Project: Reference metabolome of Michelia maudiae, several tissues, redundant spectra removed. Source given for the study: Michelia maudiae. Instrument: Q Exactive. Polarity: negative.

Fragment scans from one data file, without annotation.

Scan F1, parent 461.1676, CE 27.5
461.167;100.00 205.072;5.10 163.061;3.50 143.034;5.80
135.045;17.30 131.034;5.50 123.044;1.80 115.039;2.90
113.024;1.70 103.039;3.00 101.023;7.90 89.023;4.80
87.044;2.50 87.008;4.30 85.028;3.80 73.028;8.00
71.013;8.70 59.013;13.00

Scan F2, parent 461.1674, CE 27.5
461.168;100.00 315.109;16.20 205.072;4.80 143.034;6.60
135.045;35.01 131.034;5.80 123.044;3.30 119.034;9.00
115.039;3.80 113.024;5.50 101.023;14.90 89.023;14.29
87.044;3.10 87.008;7.40 85.028;6.60 73.028;8.00
71.013;18.20 59.013;31.81

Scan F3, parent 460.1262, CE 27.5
397.130;2.60 137.024;2.80 61.987;100.00

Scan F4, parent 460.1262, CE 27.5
397.131;2.00 61.987;100.00

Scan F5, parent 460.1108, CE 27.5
353.125;7.20 150.064;5.20 149.060;100.00 61.987;16.00

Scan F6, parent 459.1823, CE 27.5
459.182;100.00 431.190;0.90 351.087;1.10 307.062;6.00
289.051;3.90 281.082;0.90 279.066;0.80 263.072;8.90
261.056;3.90 260.048;0.70 245.061;3.20 244.053;1.90
237.091;0.70 235.077;1.90 233.061;1.10 217.066;4.20
145.029;1.40 59.013;1.00

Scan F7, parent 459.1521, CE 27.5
459.152;100.00 378.114;3.90 180.038;3.20 179.035;53.52
162.028;4.40 161.024;91.21 153.055;8.40 136.048;4.30
135.044;83.30 134.037;5.20 133.029;23.10 123.044;5.50
119.034;2.70 101.024;5.90 89.023;6.50 85.028;3.20
71.013;7.40 59.013;11.60

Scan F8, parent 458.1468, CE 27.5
145.029;2.40 61.987;100.00

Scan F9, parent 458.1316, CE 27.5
458.131;11.80 165.038;4.50 164.035;100.00 153.055;2.50
121.029;2.20 119.033;2.40 118.029;49.80 93.034;23.00

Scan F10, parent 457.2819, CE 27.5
457.282;100.00 315.161;12.30 295.228;5.30 277.218;8.80
217.003;2.50 163.040;6.20 149.060;3.50 145.029;4.80
121.029;2.30 119.049;6.70 119.034;6.10 113.023;7.00
101.023;12.30 89.023;15.91 85.028;6.10 72.992;2.30
71.013;21.80 59.013;34.91

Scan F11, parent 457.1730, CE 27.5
194.090;5.70 193.087;100.00 179.067;3.50 178.063;57.91
164.043;2.80 163.040;58.30 135.045;5.20 59.013;71.00

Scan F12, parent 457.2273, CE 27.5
457.228;8.00 172.955;7.30 116.928;5.30 116.921;5.80
115.920;100.00 100.933;2.80 99.925;3.70

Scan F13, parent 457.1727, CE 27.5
221.118;2.10 194.090;5.20 193.087;70.21 178.063;37.40
163.040;31.20 161.045;3.50 149.060;5.30 135.045;2.70
101.024;3.40 73.028;2.20 71.013;3.20 59.013;100.00

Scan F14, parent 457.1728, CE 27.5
457.173;38.79 164.080;3.70 163.076;65.48 161.045;23.60
149.059;7.60 148.052;100.00 143.034;2.20 113.024;8.30
101.023;13.20 99.008;13.90 89.023;6.50 85.028;7.70
83.013;3.10 73.028;9.40 71.013;23.21 59.013;12.00

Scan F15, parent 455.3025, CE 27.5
277.218;17.00 59.013;100.00

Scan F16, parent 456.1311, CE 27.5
145.029;3.40 61.987;100.00

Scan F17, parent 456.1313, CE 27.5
315.161;3.20 145.029;4.10 61.987;100.00

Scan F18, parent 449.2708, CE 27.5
449.271;100.00 432.263;5.00 431.260;27.29 429.245;2.40
420.195;1.30 379.229;0.90 325.181;1.70 295.134;4.30
278.128;1.90 277.124;21.80 275.107;1.20 261.093;1.70
251.145;3.30 249.129;7.40 152.996;1.00 145.029;1.50
123.081;10.00 57.033;4.30

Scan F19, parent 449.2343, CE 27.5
122.032;3.80 121.029;100.00

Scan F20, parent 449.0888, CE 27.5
303.052;81.69 285.041;75.10 241.052;8.90 217.051;10.30
202.998;26.49 199.039;10.30 178.998;40.70 177.019;26.10
175.040;15.70 163.040;12.81 153.019;12.40 151.003;30.59
145.029;9.50 125.024;100.00 119.049;9.80 107.013;12.81
59.013;43.19 57.033;10.40

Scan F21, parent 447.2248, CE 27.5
447.224;100.00 315.182;35.21 161.045;39.21 159.029;5.30
149.045;6.30 131.034;4.70 125.024;4.90 119.034;4.30
113.024;28.30 101.023;45.61 99.008;16.80 95.013;4.50
89.023;28.81 85.028;30.69 83.013;8.70 73.028;28.10
71.013;78.71 59.013;52.10

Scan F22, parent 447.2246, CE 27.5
447.223;100.00 316.185;3.30 315.182;35.89 161.045;25.20
159.029;4.20 149.045;4.00 119.034;3.80 113.024;23.10
101.023;40.41 99.008;10.60 95.013;4.20 89.023;18.60
85.028;26.39 83.013;8.20 73.028;25.00 71.013;62.40
59.013;30.20 55.018;3.80

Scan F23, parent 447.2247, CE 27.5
447.224;100.00 315.182;51.71 161.045;37.70 159.029;6.50
149.045;6.00 143.034;5.80 131.034;7.70 119.034;13.40
113.024;37.11 101.023;54.59 99.008;14.10 95.013;5.60
89.023;42.80 85.028;33.79 83.013;10.40 73.028;28.20
71.013;88.82 59.013;77.49

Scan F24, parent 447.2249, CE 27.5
447.224;100.00 315.182;18.51 161.045;16.70 159.029;2.70
119.034;2.40 113.024;18.10 101.023;26.61 99.008;9.60
95.013;4.00 89.023;10.80 85.028;19.90 83.013;4.90
73.028;18.30 72.992;1.50 71.013;44.31 59.013;21.59
57.033;2.20 55.018;2.80

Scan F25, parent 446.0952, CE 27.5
403.109;11.40 402.105;100.00 360.094;10.80 180.030;7.80
150.032;28.49 138.019;3.70 134.024;3.80 113.024;15.20
101.024;11.20 98.024;4.30 96.968;8.00 96.959;26.39
89.023;6.80 85.028;11.10 78.958;4.50 73.028;6.70
71.013;15.91 59.013;40.60

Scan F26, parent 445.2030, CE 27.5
299.166;12.40 146.032;5.00 145.029;100.00 117.034;22.90

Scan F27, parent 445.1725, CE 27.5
445.173;100.00 299.114;6.10 205.072;26.90 163.061;31.69
143.034;11.50 131.034;11.20 119.049;25.49 119.034;11.00
115.039;7.60 113.024;4.90 103.039;13.50 101.023;35.01
89.023;23.71 87.008;12.20 85.028;12.20 73.028;28.81
71.013;28.91 59.013;61.52

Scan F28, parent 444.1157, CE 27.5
134.069;4.90 133.065;100.00 101.023;2.60 73.028;4.00
71.013;3.30 61.987;65.19 59.013;3.40

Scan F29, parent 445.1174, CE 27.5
445.116;8.40 347.151;10.90 277.004;7.90 234.993;2.00
179.035;2.10 161.024;4.20 135.045;2.90 121.029;3.30
96.959;100.00 79.956;2.00 59.013;8.20

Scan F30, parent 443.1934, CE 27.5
443.193;100.00 189.128;1.70 131.050;1.10 119.034;5.30
113.024;8.50 101.024;19.40 99.008;1.90 95.013;2.10
89.023;14.10 87.008;1.30 85.029;8.40 83.013;3.30
73.028;3.90 72.992;2.40 71.013;24.69 59.013;30.40
58.005;2.10 55.018;1.50

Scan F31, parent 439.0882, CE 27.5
439.086;3.30 96.969;100.00 96.959;25.71 78.958;30.81

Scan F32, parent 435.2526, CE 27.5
435.253;9.20 171.006;4.30 152.995;100.00 96.969;6.50
78.958;46.00

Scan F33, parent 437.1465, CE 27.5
347.151;6.40 99.044;3.40 88.987;100.00 60.992;12.81
59.013;6.60

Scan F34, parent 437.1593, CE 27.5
357.192;3.70 315.182;11.00 161.045;3.90 113.024;5.00
101.023;6.70 89.023;2.30 88.987;7.90 85.028;4.80
73.028;4.10 71.013;10.40 59.013;100.00

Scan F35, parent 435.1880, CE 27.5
435.189;2.20 391.198;8.00 349.186;5.70 332.180;3.00
331.177;33.50 179.056;8.60 161.045;7.20 119.034;16.00
113.024;3.80 101.023;17.70 96.959;7.10 89.023;18.80
87.008;2.00 73.028;5.10 71.013;13.60 59.013;100.00

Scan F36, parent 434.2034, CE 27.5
61.987;100.00 59.013;8.10

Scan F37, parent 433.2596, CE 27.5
433.261;44.31 287.223;7.60 163.040;19.60 146.032;5.40
145.029;100.00 119.049;25.71 118.899;5.20 117.034;16.10
61.987;5.90 59.013;4.10

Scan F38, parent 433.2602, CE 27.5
433.262;30.81 277.218;3.20 271.228;6.40 171.006;4.20
162.027;2.90 161.024;62.60 155.034;16.80 152.995;100.00
137.024;14.00 135.044;5.30 133.029;12.30 111.044;5.00
96.969;5.80 93.034;18.01 83.049;2.20 78.958;52.69
59.013;4.90

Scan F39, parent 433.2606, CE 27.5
433.261;47.41 287.224;8.80 269.212;2.00 163.040;20.10
146.032;4.90 145.029;100.00 121.029;2.00 119.049;26.61
118.899;2.10 117.034;14.29 59.013;2.20

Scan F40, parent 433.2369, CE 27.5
433.237;8.30 171.006;4.50 152.995;100.00 96.969;6.60
78.958;50.00

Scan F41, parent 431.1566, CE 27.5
431.157;59.52 299.114;60.89 233.067;10.50 191.056;20.80
179.056;9.50 161.045;6.50 149.045;12.81 137.060;7.00
131.034;18.20 119.049;35.30 119.034;26.71 113.024;26.81
101.023;41.50 89.023;77.00 87.008;5.70 85.028;16.39
71.013;69.38 59.013;100.00

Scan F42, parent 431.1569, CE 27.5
431.157;44.19 299.114;8.90 209.082;6.20 191.056;11.30
161.045;5.90 149.045;12.10 137.060;3.70 131.034;5.10
119.049;16.30 119.035;9.50 113.024;19.70 101.023;16.80
99.008;42.31 89.023;37.99 85.028;9.50 73.028;9.90
71.013;34.01 59.013;100.00

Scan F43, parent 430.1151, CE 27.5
61.987;100.00 59.013;2.90

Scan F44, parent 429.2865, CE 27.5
59.013;100.00

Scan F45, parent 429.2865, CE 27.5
59.013;100.00

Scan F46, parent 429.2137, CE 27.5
179.056;5.00 161.045;3.00 137.097;2.40 121.029;5.90
119.034;7.60 113.024;5.20 101.024;8.10 89.023;16.89
85.029;2.80 71.013;12.10 59.013;100.00

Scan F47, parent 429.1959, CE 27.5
429.196;6.30 172.954;6.50 116.928;5.70 116.920;5.40
115.920;100.00 100.933;2.80 99.925;5.40

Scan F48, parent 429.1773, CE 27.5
327.146;9.10 161.045;3.90 101.024;2.30 73.028;3.60
71.013;3.60 59.013;100.00

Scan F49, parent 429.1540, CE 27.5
348.154;11.20 347.151;100.00 261.027;2.30 179.035;16.20
161.024;25.90 135.045;27.39 134.037;2.50 133.029;4.70
97.065;2.30 89.023;2.40 80.916;2.60 71.013;2.60
59.013;8.50

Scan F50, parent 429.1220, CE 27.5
429.124;30.81 332.159;3.00 331.156;22.90 278.006;2.70
277.004;39.70 258.993;4.20 248.972;3.50 234.993;7.00
233.014;6.60 230.997;5.10 222.993;3.30 216.982;3.30
205.989;5.20 191.002;7.10 161.024;10.20 135.044;7.80
96.959;100.00 59.013;6.50

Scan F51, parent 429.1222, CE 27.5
429.124;25.61 332.160;3.10 331.156;28.39 277.004;4.50
267.093;2.00 258.993;6.20 230.998;3.10 216.982;10.50
161.024;10.80 96.959;100.00 79.956;2.00 78.958;4.90
59.013;4.50

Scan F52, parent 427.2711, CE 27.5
59.013;100.00

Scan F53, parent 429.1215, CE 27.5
429.123;33.59 332.159;5.80 331.156;52.49 277.003;28.30
258.993;4.60 248.972;4.60 234.993;9.00 233.013;7.50
216.982;4.70 205.990;4.90 191.003;8.70 179.035;7.20
161.024;8.80 135.044;8.00 96.968;17.20 96.959;100.00
78.958;7.80 59.013;9.90

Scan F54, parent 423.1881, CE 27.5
423.189;3.30 375.146;9.60 363.167;14.90 361.098;3.50
360.094;33.40 225.077;4.10 195.066;3.40 165.019;3.20
161.045;9.30 150.032;5.60 113.023;5.60 101.024;12.20
89.023;6.20 85.029;4.70 75.008;23.10 72.992;3.60
71.013;13.60 59.013;100.00

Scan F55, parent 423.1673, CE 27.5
423.167;9.00 280.128;7.60 279.124;83.79 249.114;8.40
235.134;5.50 205.123;21.90 187.113;9.90 169.087;11.80
168.079;18.51 161.045;7.40 139.076;100.00 137.060;9.00
124.052;14.50 122.037;7.00 101.024;7.30 99.044;20.10
59.013;40.70 57.033;28.91

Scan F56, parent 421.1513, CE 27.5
331.157;2.50 88.987;100.00 60.992;12.60

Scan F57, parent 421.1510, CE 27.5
268.932;4.30 224.941;5.30 88.987;100.00 60.992;12.50
59.013;2.50

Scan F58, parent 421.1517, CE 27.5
268.931;8.10 224.941;8.50 88.987;100.00 60.992;15.60
59.013;4.90

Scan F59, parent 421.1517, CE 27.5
88.987;100.00 60.992;12.10 59.013;2.30

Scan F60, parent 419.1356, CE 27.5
329.140;2.40 268.931;5.80 224.941;5.80 88.987;100.00
61.987;2.00 60.992;14.00 59.013;5.70
